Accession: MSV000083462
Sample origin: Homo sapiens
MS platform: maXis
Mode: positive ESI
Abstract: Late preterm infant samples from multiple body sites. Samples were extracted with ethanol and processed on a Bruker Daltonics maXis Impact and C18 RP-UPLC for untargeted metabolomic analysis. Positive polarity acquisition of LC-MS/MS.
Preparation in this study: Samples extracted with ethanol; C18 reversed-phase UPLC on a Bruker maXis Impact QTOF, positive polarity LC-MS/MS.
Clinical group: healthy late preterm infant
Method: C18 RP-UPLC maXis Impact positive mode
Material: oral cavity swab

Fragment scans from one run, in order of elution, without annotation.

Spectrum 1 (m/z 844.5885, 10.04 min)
99.0811;1.8  117.0918;3.8  157.1052;3.8  157.1247;3.6  175.1336;4.6  186.1256;3.2  215.1469;2.0  331.2130;2.2
389.2539;4.3  447.2956;6.2  505.3353;5.6  563.3801;4.7  621.4186;4.0  679.4653;5.3  737.5099;2.3  738.5099;2.5
795.5454;2.9  844.5875;100.0

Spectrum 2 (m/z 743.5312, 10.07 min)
117.0922;53.6  175.1336;47.1  233.1771;47.7  262.2567;88.5  380.2471;51.3  389.2550;64.2  409.2702;85.0  438.2924;99.7
447.2958;100.0  467.3132;96.8  467.8120;56.4  496.3336;79.7  505.3372;90.1  554.3784;67.6  563.3792;67.7  621.4256;52.9
679.4604;85.3  737.5005;69.3

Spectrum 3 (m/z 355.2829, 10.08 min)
353.1970;6.2  355.2845;100.0

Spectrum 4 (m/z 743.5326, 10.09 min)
117.0911;79.3  175.1338;82.7  351.2284;47.4  380.2545;51.1  389.2517;59.9  409.2720;76.1  438.2950;71.4  438.7953;43.7
447.2972;63.1  467.3102;56.5  467.8165;43.2  496.3349;53.1  505.3361;80.1  525.3520;70.4  563.3811;55.7  621.4224;79.2
679.4604;56.5  737.5059;100.0

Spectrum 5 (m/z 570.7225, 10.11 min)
115.0757;4.6  156.0780;3.4  174.0740;11.1  203.0933;3.3  207.0148;4.2  209.0354;4.3  247.0538;3.4  249.0635;10.2
261.1133;4.3  337.1046;4.7  365.1453;5.7  389.2574;6.9  423.1911;4.0  447.2935;7.5  481.2352;4.8  505.3344;5.7
539.2805;3.4  570.7210;100.0

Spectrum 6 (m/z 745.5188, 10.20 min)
117.0911;6.6  175.1330;7.9  186.1251;7.6  389.2544;7.6  409.2709;9.3  438.2905;14.4  438.7903;7.2  447.2943;8.7
467.3109;12.0  496.3341;11.4  496.8349;9.2  505.3344;8.1  525.3503;10.8  583.3957;7.7  621.4225;7.9  679.4605;8.9
737.5034;8.4  745.5180;100.0

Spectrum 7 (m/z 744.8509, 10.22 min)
117.0922;9.8  175.1352;7.1  186.1276;5.7  380.2491;7.6  389.2529;7.6  409.2671;11.6  438.2895;10.6  438.7903;8.2
447.2924;11.4  467.3117;11.2  467.8102;9.9  496.3360;10.8  505.3346;6.4  525.3529;8.3  621.4200;7.1  679.4633;10.4
737.5049;10.3  744.8511;100.0

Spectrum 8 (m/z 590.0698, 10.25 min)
99.0813;4.3  155.0800;2.9  174.0731;6.2  175.1320;2.5  203.0941;4.8  232.1170;5.2  233.1147;4.0  249.0637;6.0
251.0587;2.9  290.1576;2.7  305.0906;3.0  313.2014;3.1  389.2550;7.4  447.2984;6.1  505.3341;3.7  506.3411;2.7
563.3796;7.2  590.0698;100.0

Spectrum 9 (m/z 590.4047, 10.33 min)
117.0929;2.9  174.0727;2.4  175.0720;2.5  203.0959;4.3  204.0927;3.1  209.0331;2.8  232.1120;3.2  249.0631;3.6
313.2044;2.4  331.2106;2.5  389.2504;5.7  409.2666;3.2  447.2957;4.8  467.3179;2.5  505.3348;4.0  539.2730;2.7
563.3735;4.7  590.4025;100.0

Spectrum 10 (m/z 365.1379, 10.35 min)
243.1000;6.9  365.1372;100.0

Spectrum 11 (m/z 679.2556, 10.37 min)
337.1060;52.3  338.1085;7.7  339.1111;2.1  365.1385;100.0  366.1409;21.4  367.1422;2.1

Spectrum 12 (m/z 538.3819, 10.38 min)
280.8669;7.1  282.2791;9.8  309.8134;6.6  318.7936;16.4  336.8049;25.4  337.8118;8.2  354.8126;12.0  363.7936;11.2
381.8015;26.5  382.8021;10.5  397.7988;5.1  408.7925;9.6  426.8004;20.9  444.8113;5.3  453.7889;5.1  471.7974;9.9
489.8089;15.1  538.3799;100.0

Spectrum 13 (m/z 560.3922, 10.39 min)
89.0622;5.7  115.9649;4.5  133.0890;6.0  175.0682;4.3  177.1151;4.7  203.0941;5.7  525.2912;4.5  560.3970;100.0

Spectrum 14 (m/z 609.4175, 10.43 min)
117.0897;3.2  155.0796;4.0  174.0728;3.0  175.1319;3.1  203.0934;4.5  209.0334;2.9  232.1138;3.2  313.2004;3.4
371.2444;2.7  389.2508;5.7  438.2909;3.4  438.7950;2.7  447.2966;6.9  467.3141;3.3  496.3381;2.9  505.3411;5.8
563.3791;4.2  609.4164;100.0

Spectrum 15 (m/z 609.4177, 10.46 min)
117.0904;2.5  155.0799;2.3  174.0721;4.3  175.1354;2.5  203.0957;2.7  247.0455;2.3  249.0673;3.4  331.2077;2.8
365.1478;2.3  380.2502;3.1  389.2537;6.5  409.2693;2.8  438.2896;2.4  447.2941;5.4  496.3324;2.6  505.3378;6.7
563.3806;5.1  609.4166;100.0

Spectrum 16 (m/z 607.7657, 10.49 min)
117.0907;38.6  174.0727;44.3  175.1363;31.9  203.0923;30.5  232.1140;37.1  261.1384;34.3  313.1988;42.5  351.2248;28.4
380.2460;35.8  389.2531;72.0  409.2698;39.6  438.2910;42.2  447.2944;100.0  448.2959;27.9  467.3141;71.7  496.3341;45.2
505.3355;64.9  563.3763;64.3

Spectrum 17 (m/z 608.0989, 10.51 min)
117.0910;49.7  174.0747;68.8  203.0951;43.5  232.1140;39.0  261.1374;28.6  331.2092;28.4  371.2455;30.2  380.2491;31.5
389.2522;79.7  409.2716;40.4  438.2927;29.2  438.7950;23.2  447.2962;100.0  448.2978;26.6  467.3146;42.7  505.3384;61.5
506.3389;21.0  563.3782;61.1

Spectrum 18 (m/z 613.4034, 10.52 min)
174.0727;9.3  175.0707;5.6  203.0936;9.5  209.0339;6.1  232.1160;12.0  247.0492;9.0  249.0639;9.6  307.0983;5.8
365.1498;5.6  389.2524;7.9  447.2917;5.4  505.3377;10.0  539.2755;7.4  597.3182;5.7  609.7505;49.3  610.0855;100.0
610.4191;58.6  610.7521;19.0

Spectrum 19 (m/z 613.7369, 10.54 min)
174.0726;26.0  203.0925;18.1  209.0325;21.1  232.1185;10.6  247.0502;21.7  249.0606;25.4  261.1357;11.3  307.1072;14.9
365.1514;14.3  389.2511;14.1  423.1909;15.3  481.2347;13.4  505.3390;18.8  563.3799;26.0  610.0871;59.1  610.4199;100.0
610.7570;40.2  611.0940;17.5

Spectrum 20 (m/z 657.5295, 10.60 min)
337.1110;2.0  657.5298;100.0

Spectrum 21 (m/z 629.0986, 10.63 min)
115.0770;2.9  117.0911;2.7  174.0716;2.9  203.0962;5.0  261.1301;3.0  313.1973;3.2  317.1710;7.4  371.2464;3.8
387.2386;2.9  389.2500;4.9  409.2703;7.4  438.2969;4.3  447.2852;4.4  467.3100;5.1  505.3375;7.2  563.3789;7.3
621.4152;8.0  629.0969;100.0

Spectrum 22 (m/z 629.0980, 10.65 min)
99.0809;2.9  117.0908;4.6  174.0729;3.3  317.1755;4.8  365.1472;3.1  380.2489;3.3  389.2504;4.6  409.2672;3.7
438.2977;3.7  447.2912;11.2  467.3068;3.6  496.3340;3.2  505.3401;6.0  563.3727;5.2  564.3798;3.0  621.4219;6.8
622.4249;3.4  629.0973;100.0

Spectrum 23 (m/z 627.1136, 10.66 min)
117.0923;6.9  175.1344;6.9  203.0932;5.2  317.1770;11.4  380.2494;5.7  389.2520;10.0  409.2709;6.0  438.2910;6.1
447.2915;8.8  467.3102;5.9  505.3408;9.9  525.3532;6.6  542.0110;8.4  563.3821;9.4  621.4240;11.4  623.0303;9.0
624.0366;100.0  625.0401;11.2

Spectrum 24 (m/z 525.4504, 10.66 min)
522.5942;13.3  525.4500;100.0

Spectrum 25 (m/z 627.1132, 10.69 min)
117.0903;8.2  174.0739;8.8  175.1356;7.5  203.0934;6.7  317.1748;9.0  371.2402;6.6  389.2531;10.1  409.2691;11.5
438.2933;8.4  447.2925;11.2  467.3103;6.7  505.3362;11.4  542.0146;7.0  563.3807;9.0  621.4262;12.9  623.0291;10.8
624.0359;100.0  625.0430;13.9

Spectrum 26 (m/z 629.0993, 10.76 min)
99.0811;2.9  117.0920;4.3  174.0721;4.0  203.0933;4.1  232.1146;3.7  249.0635;3.7  351.2256;3.3  380.2495;4.0
389.2538;7.0  409.2733;3.2  438.2878;3.9  447.2947;8.7  467.3105;4.1  505.3362;6.2  563.3783;6.8  621.4235;7.4
622.4233;2.7  629.0984;100.0

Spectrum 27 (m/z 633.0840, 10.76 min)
174.0732;21.8  175.0683;11.5  203.0941;15.1  209.0335;14.0  247.0493;12.2  249.0627;20.2  251.0592;10.0  305.0886;12.8
307.1021;10.9  365.1454;11.5  447.2931;14.3  481.2323;14.3  563.3817;16.0  621.4225;21.4  629.4311;83.0  629.7650;100.0
630.1011;56.0  630.4438;10.8

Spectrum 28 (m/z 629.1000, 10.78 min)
117.0911;5.2  174.0730;3.6  203.0926;4.0  232.1138;2.4  331.2050;2.3  351.2268;3.5  380.2487;4.1  389.2489;5.8
409.2677;4.9  429.2861;2.6  438.2901;3.5  447.2944;7.0  496.3389;3.3  505.3345;7.8  563.3766;5.4  621.4205;7.0
622.4293;3.0  629.0991;100.0

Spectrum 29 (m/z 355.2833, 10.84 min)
103.0773;4.9  355.2825;100.0

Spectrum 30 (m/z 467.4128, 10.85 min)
124.0871;26.0  152.9945;43.4  180.9916;100.0  198.9993;28.0

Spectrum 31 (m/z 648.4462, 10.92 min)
117.0919;4.3  175.1332;3.9  203.0948;2.6  313.2008;2.6  337.1068;17.9  380.2487;5.1  389.2536;7.3  409.2708;5.1
438.2909;4.5  447.2942;7.4  467.3110;5.9  496.3272;3.6  505.3398;5.9  554.3752;2.7  563.3789;7.0  564.3746;2.7
621.4239;7.7  648.4453;100.0

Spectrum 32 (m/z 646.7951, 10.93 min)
117.0918;70.1  175.1329;44.5  186.1269;35.4  313.1995;44.0  337.1037;85.2  380.2475;53.6  389.2535;84.8  409.2683;47.0
409.7711;34.8  438.2909;48.9  447.2921;89.4  467.3074;54.6  496.3388;33.9  496.8310;34.8  505.3352;100.0  525.3545;34.4
563.3793;69.9  621.4214;77.1

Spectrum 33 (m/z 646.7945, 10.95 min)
117.0908;54.9  157.1035;36.8  175.1347;52.1  233.1773;37.6  313.2007;50.2  337.1058;67.2  371.2459;37.8  380.2444;38.3
389.2533;77.5  409.2703;75.2  438.2901;59.4  447.2961;100.0  467.3133;77.5  496.3358;50.7  505.3359;89.8  506.3411;34.4
563.3787;73.5  621.4221;92.1

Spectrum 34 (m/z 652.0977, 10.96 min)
155.0801;3.5  174.0733;6.9  209.0321;4.6  249.0633;5.8  307.1062;3.3  337.1056;31.9  338.1084;4.4  365.1479;4.8
423.1886;3.6  505.3385;3.8  563.3788;5.5  621.4184;6.3  648.1145;7.0  648.4453;83.0  648.7794;100.0  649.1142;67.4
649.4509;23.6  649.7816;8.7

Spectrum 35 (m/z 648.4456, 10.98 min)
117.0919;4.7  174.0719;2.3  313.2016;2.4  337.1071;7.7  351.2269;2.2  380.2479;2.9  389.2534;6.0  409.2687;5.8
438.2924;4.2  447.2959;6.5  467.3117;4.9  496.3348;4.7  496.8337;2.3  505.3370;6.0  563.3790;4.6  621.4212;6.8
622.4283;2.2  648.4454;100.0

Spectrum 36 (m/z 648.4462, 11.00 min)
117.0912;3.2  175.1343;2.8  186.1257;2.6  313.2008;3.2  337.1061;8.3  380.2471;3.9  389.2516;5.0  409.2690;4.4
438.2894;5.9  447.2953;6.0  448.2975;2.2  467.3118;4.5  496.3316;2.8  505.3371;6.4  525.3522;3.0  563.3799;4.9
621.4193;5.4  648.4457;100.0

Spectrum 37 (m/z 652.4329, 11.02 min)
174.0731;10.8  203.0942;10.2  247.0498;7.9  249.0594;8.9  261.1348;9.4  307.1034;9.9  337.1058;66.5  338.1103;9.8
481.2351;9.4  505.3378;10.8  539.2719;9.2  563.3777;8.6  621.4227;12.5  648.4444;12.4  648.7810;77.4  649.1132;100.0
649.4496;46.1  649.7856;15.1

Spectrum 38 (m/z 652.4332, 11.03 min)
174.0726;8.7  203.0932;11.8  209.0312;9.6  232.1156;9.1  249.0635;13.5  307.1038;8.2  337.1064;80.6  338.1088;11.0
423.1907;10.4  539.2729;9.1  563.3796;12.6  597.3156;8.5  621.4236;9.7  648.4463;13.3  648.7804;93.2  649.1141;100.0
649.4500;45.8  649.7866;13.9

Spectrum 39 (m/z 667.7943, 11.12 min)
99.0808;3.3  157.1027;3.6  174.0725;3.2  351.2276;3.1  371.2416;4.8  380.2473;6.8  389.2500;5.7  409.2726;5.0
438.2905;5.4  447.2933;5.6  467.3120;4.0  496.3340;6.0  496.8361;3.6  505.3374;6.5  563.3757;4.7  621.4197;6.7
622.4285;3.1  667.7930;100.0

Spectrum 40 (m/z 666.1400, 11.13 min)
81.0318;35.2  115.0761;32.5  117.0915;68.8  175.1326;77.9  290.1523;29.6  313.2008;29.8  380.2496;30.7  387.2406;31.2
389.2465;50.1  409.2684;39.7  438.2888;29.8  447.2893;60.9  467.8130;40.0  503.3191;32.1  505.3385;64.1  554.3761;31.6
563.3796;100.0  621.4179;54.2

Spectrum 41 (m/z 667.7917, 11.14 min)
117.0914;8.3  175.1331;5.5  186.1269;3.4  313.1986;3.2  380.2456;3.1  389.2517;8.3  409.2690;12.0  438.2875;5.7
447.2964;7.0  448.2959;3.6  467.3080;4.6  496.3310;7.9  505.3377;4.5  554.3782;4.2  563.3776;5.5  564.3832;4.8
621.4212;7.1  667.7942;100.0

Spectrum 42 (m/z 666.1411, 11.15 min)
115.0763;52.7  117.0906;80.3  157.1223;34.9  175.1340;65.1  233.1755;42.0  351.2273;37.3  380.2489;51.2  389.2523;72.2
409.2671;69.0  438.2933;50.0  447.2968;100.0  467.3137;60.8  467.8138;34.4  496.3306;37.1  505.3383;88.8  525.3544;42.4
563.3763;72.9  621.4244;71.2

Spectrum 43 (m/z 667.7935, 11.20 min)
117.0916;4.5  157.1039;2.7  175.1312;2.8  351.2267;3.8  380.2483;3.2  389.2516;5.6  409.2646;5.8  409.7717;3.8
438.2885;6.0  438.7921;2.8  447.2947;7.8  467.3118;4.7  496.3304;4.9  505.3348;6.0  554.3776;2.8  563.3777;6.1
621.4199;8.2  667.7928;100.0

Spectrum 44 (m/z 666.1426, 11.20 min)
117.0914;60.4  175.1327;30.2  186.1246;40.1  233.1758;28.6  313.1997;28.7  351.2283;37.0  380.2463;53.0  389.2521;74.7
409.2695;50.9  409.7682;35.5  438.2895;72.8  447.2941;100.0  467.3117;60.2  496.3318;52.0  505.3356;72.6  525.3530;29.7
563.3757;56.6  621.4208;61.9

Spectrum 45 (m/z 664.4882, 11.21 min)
117.0911;49.9  175.1337;62.5  351.2242;39.2  380.2474;66.7  389.2528;81.2  409.2694;85.4  409.7704;43.4  438.2907;99.8
438.7956;41.1  447.2950;100.0  467.3116;57.7  467.8131;43.2  496.3317;71.1  505.3362;98.7  554.3766;37.4  563.3793;58.7
621.4220;77.5  622.4197;42.7

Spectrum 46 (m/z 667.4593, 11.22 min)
117.0911;3.8  175.1335;4.1  186.1237;3.1  313.2032;3.2  380.2479;5.1  389.2525;7.3  409.2697;6.2  409.7709;3.1
438.2920;5.8  447.2917;8.4  467.3136;6.9  496.3329;3.9  496.8346;2.9  505.3347;6.5  525.3489;3.7  563.3768;6.1
621.4207;7.8  667.4590;100.0

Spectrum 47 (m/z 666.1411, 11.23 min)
117.0908;63.3  175.1344;63.2  186.1258;48.4  233.1746;40.9  313.1995;39.6  351.2261;45.2  380.2494;69.7  389.2538;75.0
409.2697;78.2  438.2910;93.7  447.2957;100.0  467.3140;76.5  496.3345;60.7  496.8339;42.9  505.3363;71.0  525.3559;50.4
563.3771;81.9  621.4199;90.5

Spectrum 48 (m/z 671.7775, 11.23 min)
99.0823;5.1  174.0730;7.0  203.0939;6.5  209.0331;5.1  232.1171;5.9  247.0480;5.4  249.0583;6.4  261.1362;5.5
307.1042;6.4  423.1932;5.2  505.3378;8.8  621.4222;7.6  667.4581;4.9  667.7962;18.3  668.1299;100.0  668.4621;82.8
668.7981;40.1  669.1333;13.3

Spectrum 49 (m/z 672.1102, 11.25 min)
174.0736;14.7  204.0949;10.7  209.0336;9.9  232.1167;11.8  249.0662;20.3  261.1368;12.4  365.1454;12.3  447.2924;13.1
481.2326;11.3  563.3790;13.2  597.3198;11.4  621.4181;11.7  655.3532;9.2  667.7971;11.3  668.1329;27.8  668.4655;100.0
668.7991;84.0  669.1334;31.7

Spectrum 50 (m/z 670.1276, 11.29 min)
667.4581;75.6  667.7929;100.0  668.1272;59.0  668.4609;26.9

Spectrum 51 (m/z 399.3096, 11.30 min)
115.9641;11.6  117.9605;4.0  133.9789;5.1  135.9653;2.4  147.1170;3.3  399.3109;100.0

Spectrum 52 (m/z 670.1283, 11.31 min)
621.4206;2.0  667.4590;86.8  667.7935;100.0  668.1273;64.1  668.4630;28.3

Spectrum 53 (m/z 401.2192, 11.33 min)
115.9641;18.6  116.9734;11.9  117.9603;12.9  147.1177;14.8  191.1459;14.5  248.0731;18.6  250.0679;12.6  264.0995;9.8
266.1004;8.4  271.1119;9.1  324.6501;10.2  325.1527;7.5  352.6803;61.6  353.1783;21.6  353.6775;25.0  354.1836;6.9
354.6735;6.3  399.3095;100.0

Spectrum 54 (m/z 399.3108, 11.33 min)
115.9644;11.0  116.9695;5.8  117.9611;4.7  118.9657;4.2  133.9747;5.1  147.1166;8.4  191.1451;6.9  248.0723;11.6
250.0658;5.3  264.1029;15.4  271.1102;4.5  278.0831;4.5  324.6516;4.9  325.1544;4.7  352.6815;40.1  353.1834;12.5
353.6814;13.7  399.3086;100.0

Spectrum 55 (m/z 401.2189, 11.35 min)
115.9648;15.3  116.9723;11.1  117.9588;5.5  133.9745;5.9  147.1165;12.7  191.1443;10.0  230.0587;5.3  248.0717;16.6
264.1035;10.5  271.1111;6.4  324.6509;7.8  344.6657;7.6  345.1673;5.2  352.6802;52.4  353.1829;23.8  353.6827;13.2
354.1779;10.3  399.3085;100.0

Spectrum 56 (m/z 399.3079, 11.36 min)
109.1006;2.8  115.9643;4.2  116.9722;3.6  117.9573;3.6  133.9725;6.8  135.1193;2.8  147.1151;4.8  191.1403;2.9
271.1127;5.0  328.0428;2.7  337.9872;2.7  352.6817;25.9  353.1835;11.0  354.6879;2.7  397.2911;2.7  399.3091;100.0

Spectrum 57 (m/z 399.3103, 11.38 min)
115.9643;9.0  116.9725;3.9  117.9593;4.7  135.1175;4.0  264.1035;5.6  345.6694;3.1  352.6813;11.0  353.1784;4.5
353.6789;4.7  399.3086;100.0

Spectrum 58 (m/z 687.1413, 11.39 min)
115.0767;5.8  117.0906;6.7  203.0984;5.3  261.1389;5.6  380.2486;8.0  380.7463;5.0  389.2453;8.3  409.2719;10.0
409.7693;5.4  438.2864;8.1  447.2992;10.9  496.3290;9.0  505.3345;7.9  619.4158;6.3  621.4073;6.9  679.4634;7.6
685.4376;13.1  687.1411;100.0

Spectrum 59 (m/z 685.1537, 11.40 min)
115.0776;56.3  117.0912;60.3  157.1239;58.0  186.1280;62.9  233.1750;69.7  261.1362;59.4  331.2133;63.4  380.2455;67.9
389.2494;85.7  409.2678;76.4  409.7725;78.1  447.2968;83.9  467.3159;83.9  467.8113;88.0  496.3337;71.9  505.3359;100.0
561.3572;75.9  679.4597;99.6

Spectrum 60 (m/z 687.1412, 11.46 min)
117.0933;6.0  175.1329;2.9  186.1246;2.9  233.1748;3.7  380.2511;2.5  389.2520;6.5  409.2701;6.8  438.2917;8.9
438.7932;3.9  447.2940;7.5  467.3132;4.8  496.3325;5.4  505.3343;6.7  563.3777;5.9  621.4197;6.0  679.4614;5.6
680.4662;4.2  687.1410;100.0

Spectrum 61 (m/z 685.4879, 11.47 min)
117.0914;53.0  175.1322;56.2  186.1246;36.9  351.2276;43.0  380.2462;46.6  380.7524;39.2  389.2516;61.7  409.2682;67.0
438.2908;84.6  438.7840;37.4  447.2939;100.0  467.3083;58.9  496.3315;56.8  505.3341;70.2  525.3557;63.3  563.3742;64.7
621.4208;59.1  679.4648;78.1

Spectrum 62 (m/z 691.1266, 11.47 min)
99.0771;3.9  174.0742;4.5  203.0932;9.6  211.0280;3.3  247.0504;5.2  249.0653;3.8  261.1382;3.4  305.0915;3.8
307.1028;5.0  621.4204;5.5  679.4733;5.0  686.8036;3.5  687.1389;7.5  687.4738;100.0  687.8080;96.2  688.1465;40.2
688.4751;17.7  688.8013;4.6

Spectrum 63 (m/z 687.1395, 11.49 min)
117.0899;3.1  186.1255;3.3  313.1955;3.4  380.2459;4.3  389.2512;5.6  409.2693;6.4  438.2897;6.2  447.2929;5.7
467.3098;5.9  467.8154;3.9  496.3304;4.7  505.3371;4.5  525.3555;2.8  554.3755;2.8  563.3799;4.2  621.4182;5.3
679.4636;5.2  687.1409;100.0

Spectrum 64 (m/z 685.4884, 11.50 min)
117.0919;48.4  157.1218;40.2  175.1332;39.6  380.2464;37.5  389.2531;51.3  409.2687;54.2  438.2906;65.4  438.7885;48.9
447.2958;100.0  467.3136;40.6  467.8112;37.0  496.3384;54.8  505.3352;62.9  525.3566;40.7  563.3807;55.5  621.4174;52.1
622.4235;30.7  679.4662;74.9

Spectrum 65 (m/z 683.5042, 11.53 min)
117.0913;54.1  351.2251;44.8  366.1418;50.8  380.2465;44.5  389.2531;66.9  409.2705;99.9  409.7697;48.8  438.2914;88.9
438.7904;47.2  447.2939;85.3  467.3130;70.7  467.8114;57.3  496.3321;68.9  505.3347;75.2  525.3516;52.5  563.3799;72.8
621.4160;57.4  679.4637;100.0

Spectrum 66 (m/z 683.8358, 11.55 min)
117.0911;55.3  157.1058;36.0  175.1340;37.8  366.1407;33.5  380.2483;56.4  389.2513;57.5  409.2699;62.3  438.2897;88.1
447.2946;100.0  467.3106;75.8  467.8156;34.0  496.3349;64.0  505.3357;56.7  525.3539;36.8  554.3762;32.8  563.3758;53.2
621.4209;51.0  679.4610;67.3

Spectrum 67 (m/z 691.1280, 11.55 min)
174.0718;3.6  175.0723;3.3  247.0466;3.1  249.0658;3.6  307.1060;3.7  481.2325;2.8  505.3323;2.8  563.3715;3.0
621.4110;3.9  655.3502;2.8  679.4629;4.8  680.4670;2.6  687.1398;14.3  687.4730;100.0  687.8094;82.4  688.1445;40.2
688.4785;13.3  688.8082;3.8

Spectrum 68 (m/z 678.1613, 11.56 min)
117.0902;8.4  157.1237;8.6  175.1334;8.4  233.1779;8.2  337.1054;58.0  365.1372;100.0  366.1417;23.0  380.2464;9.0
389.2506;16.1  409.2681;14.5  438.2878;13.7  447.2928;16.7  467.3133;17.7  467.8137;8.8  496.3292;9.2  505.3386;9.2
525.3524;13.4  563.3802;7.9

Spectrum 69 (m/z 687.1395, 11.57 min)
117.0919;3.2  175.1327;2.7  380.2454;3.3  389.2531;4.2  409.2682;4.8  438.2898;4.7  438.7898;2.7  447.2931;5.6
467.3109;5.2  467.8099;2.4  496.3312;4.1  505.3364;4.5  525.3528;2.8  563.3784;4.4  621.4217;4.6  679.4618;5.3
680.4655;2.5  687.1399;100.0

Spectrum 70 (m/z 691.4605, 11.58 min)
99.0807;4.7  175.0699;8.3  203.0942;5.3  247.0487;5.9  249.0631;4.8  307.1028;9.2  365.1461;5.2  423.1896;5.5
563.3700;6.5  597.3173;6.0  621.4073;4.8  679.4584;7.8  687.1425;5.1  687.4752;24.2  687.8086;100.0  688.1417;66.5
688.4761;39.1  688.8173;8.0

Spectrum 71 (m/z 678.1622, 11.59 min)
117.0903;10.2  337.1057;41.8  351.2278;7.8  365.1377;100.0  366.1408;20.3  371.2376;6.8  380.2471;13.9  389.2523;10.2
409.2692;13.0  409.7739;9.8  438.2902;12.2  447.2918;18.9  467.3100;21.1  467.8155;6.7  496.3311;15.2  505.3340;7.6
525.3506;7.4  563.3801;7.4

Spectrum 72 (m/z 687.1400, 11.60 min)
117.0916;3.3  175.1333;2.7  313.2013;3.0  380.2463;3.5  389.2504;4.0  409.2682;5.1  409.7715;2.3  438.2901;5.2
447.2924;5.7  467.3120;5.2  467.8121;2.6  496.3325;3.2  505.3361;4.8  525.3549;2.7  563.3766;4.0  621.4180;4.1
679.4613;6.3  687.1404;100.0

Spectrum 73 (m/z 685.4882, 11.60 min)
117.0919;74.6  175.1329;47.9  233.1756;37.1  380.2477;45.8  389.2509;60.5  409.2701;70.0  438.2890;94.0  438.7932;41.3
447.2947;100.0  467.3116;93.9  467.8116;52.2  496.3323;72.0  496.8329;44.8  505.3357;57.1  525.3519;45.3  563.3803;75.8
621.4193;70.0  679.4615;78.7

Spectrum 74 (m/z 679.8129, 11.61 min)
117.0913;12.9  175.1306;16.0  337.1065;51.3  338.1110;9.7  365.1374;100.0  366.1418;19.3  380.2464;10.9  389.2515;19.5
409.2743;17.3  409.7712;10.4  438.2915;18.1  447.2971;20.6  467.3110;15.1  496.3330;19.5  505.3357;19.8  525.3534;21.2
563.3790;14.6  621.4183;13.5
